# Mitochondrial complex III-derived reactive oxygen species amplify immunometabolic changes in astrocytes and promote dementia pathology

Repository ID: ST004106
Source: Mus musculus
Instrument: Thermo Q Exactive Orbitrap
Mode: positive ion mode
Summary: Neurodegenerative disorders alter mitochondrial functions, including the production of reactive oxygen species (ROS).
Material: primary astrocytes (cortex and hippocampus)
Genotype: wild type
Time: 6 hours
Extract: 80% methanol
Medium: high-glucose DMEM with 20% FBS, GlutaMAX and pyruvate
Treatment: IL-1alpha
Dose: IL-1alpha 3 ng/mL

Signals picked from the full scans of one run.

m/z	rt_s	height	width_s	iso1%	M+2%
86.096	409	4.0e6	5	-	-
132.095	412	4.9e5	13	-	-
204.133	414	4.3e5	17	-	-
83.060	415	4.6e6	17	-	-
132.096	415	9.6e5	11	-	-
204.123	417	7.2e7	15	10	1
86.096	417	1.1e7	12	5	-
106.086	417	1.6e6	13	5	-
119.089	417	1.0e6	6	-	-
132.102	418	1.3e8	15	0	-
133.105	418	9.1e6	15	6	1
255.118	418	3.1e6	17	14	13
173.128	418	2.3e6	13	10	-
345.186	418	1.1e6	12	24	14
416.259	418	8.5e5	10	30	13
326.191	418	6.6e5	11	23	16
130.086	419	6.9e5	16	8	18
133.099	420	4.4e5	8	-	-
134.027	420	4.3e5	13	-	-
114.091	423	8.8e5	6	-	-
123.055	424	7.1e5	10	-	-
79.021	424	7.0e5	72	-	-
242.099	425	1.3e6	18	10	-
118.086	426	8.1e7	13	0	-
176.139	426	9.5e6	13	7	1
119.089	426	4.6e6	13	2	-
140.068	426	1.1e6	11	7	-
220.117	427	6.1e6	15	10	1
120.081	430	5.6e5	15	-	-
81.045	432	1.3e6	162	-	-
137.045	432	6.9e5	18	-	-
315.165	432	4.9e5	9	17	-
291.069	434	5.5e5	17	12	-
132.096	435	5.5e5	10	-	-
248.149	436	2.0e6	14	11	-
136.062	436	4.3e5	105	-	-
198.087	437	4.6e6	11	9	1
277.100	437	9.5e5	39	16	3
345.186	437	8.5e5	12	27	12
132.096	437	7.4e5	12	-	-
86.096	439	1.1e7	10	5	-
133.105	439	7.7e6	15	-	-
83.060	439	4.1e6	7	-	-
132.097	440	7.9e5	14	-	-
416.259	440	7.0e5	11	29	16
326.192	440	4.6e5	14	26	16
132.106	441	5.7e5	14	-	-
162.076	445	1.5e6	12	6	-
205.055	448	7.9e5	13	10	14
83.060	450	3.8e6	9	-	-
83.060	459	4.2e6	24	-	-
287.087	460	4.5e5	18	20	16
205.097	461	9.4e6	16	12	1
188.070	461	4.4e6	15	12	-
150.058	465	2.4e7	13	0	5
133.032	465	3.3e6	13	5	5
151.061	465	1.4e6	14	2	6
232.048	465	1.3e6	14	10	15
204.134	465	9.4e5	15	9	-
104.053	465	8.5e5	13	6	4
254.030	465	5.2e5	16	14	16
141.066	467	4.5e5	13	8	-
236.037	480	1.0e6	17	11	14
104.070	480	7.7e5	41	-	-
203.139	480	6.3e5	14	9	-
148.097	481	4.4e5	16	7	-
123.055	491	7.1e5	65	-	-
72.081	494	2.5e6	6	6	-
204.123	494	8.4e5	5	-	-
119.089	496	3.5e6	14	2	1
263.085	496	9.6e5	19	14	14
159.113	496	5.9e5	15	8	-
317.155	496	4.4e5	11	22	15
118.086	497	5.6e7	14	0	1
241.103	497	2.4e6	15	10	13
123.055	497	7.1e5	7	-	-
170.092	499	2.8e6	15	9	-
116.070	503	3.0e7	15	0	-
117.074	503	1.7e6	11	6	-
183.061	503	1.2e6	220	-	-
239.087	503	1.0e6	12	10	14
199.001	503	5.6e5	6	-	-
165.051	505	1.9e7	147	-	-
206.077	505	9.0e6	207	-	-
83.060	505	3.8e6	7	-	-
167.048	505	2.6e6	164	7	-
208.075	505	1.2e6	207	9	-
124.024	505	8.5e5	148	5	-
104.107	507	6.3e6	5	-	-
144.982	507	6.3e5	14	-	-
225.071	511	2.2e6	122	-	-
104.107	512	1.8e7	5	-	-
229.154	512	4.3e5	15	10	-
265.051	514	4.2e5	36	23	25
207.078	515	8.1e5	210	-	-
223.041	515	6.0e5	28	-	-
79.021	517	4.9e5	26	-	-
206.027	519	8.3e5	33	-	-
247.003	519	4.2e5	21	14	14
83.060	521	3.4e6	10	-	-
104.107	524	2.5e7	5	-	-
189.087	525	5.9e5	14	7	-
160.133	527	3.1e6	10	9	-
162.112	529	2.7e7	11	7	1
83.060	529	4.1e6	19	-	-
146.117	529	3.8e6	11	8	-
95.060	529	4.3e5	12	-	-
136.062	531	5.7e5	100	-	-
104.102	532	6.4e5	9	-	-
263.060	534	3.2e6	22	13	13
166.051	534	2.1e6	169	2	-
305.097	534	8.2e5	20	19	17
307.062	534	5.0e5	22	-	-
104.107	535	1.4e8	12	6	-
166.054	535	6.3e5	66	5	-
105.104	535	5.7e5	11	-	-
184.045	535	5.6e5	112	13	17
243.183	535	4.8e5	6	11	37
165.054	536	2.2e6	16	9	1
384.113	536	5.8e5	17	28	14
123.044	536	5.7e5	17	10	-
182.081	537	2.2e7	19	10	1
136.075	537	2.3e6	19	10	-
104.111	541	4.9e5	15	-	-
83.060	545	3.4e6	15	-	-
265.111	545	2.4e6	30	13	5
139.050	546	5.3e5	13	8	-
124.024	547	6.0e5	35	-	-
170.092	551	2.6e6	13	9	-
83.060	554	3.0e6	14	-	-
175.107	556	1.1e6	13	8	-
119.089	556	5.5e5	74	7	-
205.068	561	1.0e6	16	-	-
265.076	561	1.0e6	20	14	13
287.058	563	4.2e5	20	15	14
130.086	568	1.6e6	16	5	-
165.051	569	1.3e7	22	-	-
199.001	569	7.2e5	7	-	-
106.086	573	4.5e5	18	-	-
104.070	576	2.3e6	28	5	-
285.042	576	6.1e5	11	14	13
148.097	576	4.2e5	14	-	-
229.118	577	9.7e5	15	9	3
203.052	577	7.8e5	9	5	-
105.042	579	7.6e5	17	-	-
263.060	581	4.1e6	14	14	14
234.077	581	1.1e6	11	8	4
304.087	581	5.1e5	15	20	13
230.575	583	1.0e6	16	23	-
280.091	584	3.8e7	17	9	1
270.092	587	6.0e5	16	-	-
116.070	588	1.5e6	12	-	-
258.121	589	1.7e6	11	-	-
397.645	590	7.0e6	13	41	-
83.060	590	6.4e6	14	-	-
269.094	590	4.7e6	16	28	-
184.073	590	5.7e5	17	-	-
124.999	590	5.2e5	11	-	-
258.109	591	2.9e8	12	9	1
526.197	591	3.0e7	11	49	-
537.194	591	1.5e7	11	18	4
515.212	591	1.0e7	8	18	5
132.066	591	7.5e6	17	6	-
654.747	591	7.4e6	8	61	-
389.179	591	5.2e6	13	13	3
296.065	591	3.4e6	24	-	-
794.296	591	2.2e6	8	27	7
81.045	591	1.5e6	31	-	-
259.107	591	1.1e6	16	-	-
783.298	591	1.0e6	7	78	-
316.162	591	8.4e5	8	12	-
553.167	591	7.4e5	11	15	-
120.065	591	6.3e5	5	-	-
665.745	591	6.2e5	10	43	-
408.630	591	5.2e5	16	-	-
340.100	593	1.6e6	16	22	15
200.996	593	4.7e5	13	-	-
463.180	595	3.6e6	8	46	-
411.160	595	1.2e6	13	-	-
668.263	595	9.8e5	8	20	-
132.071	595	7.8e5	11	-	-
334.629	595	6.4e5	8	29	-
247.128	595	5.4e5	14	8	-
132.070	595	5.2e5	6	-	-
199.001	596	1.3e6	13	-	-
162.112	596	1.3e6	5	-	-
136.062	596	1.1e6	55	-	-
102.055	596	8.4e5	5	-	-
129.066	596	5.8e5	7	-	-
150.058	596	5.8e5	7	-	-
105.110	596	4.2e5	14	-	-
83.060	599	4.8e6	11	-	-
154.058	600	3.3e6	7	4	-
263.145	600	2.7e6	11	7	-
133.073	600	2.2e6	5	4	-
121.069	600	1.7e6	4	-	-
132.082	600	1.7e6	13	-	-
132.072	600	1.2e6	17	-	-
136.048	600	1.2e6	7	-	-
200.072	600	8.1e5	8	23	-
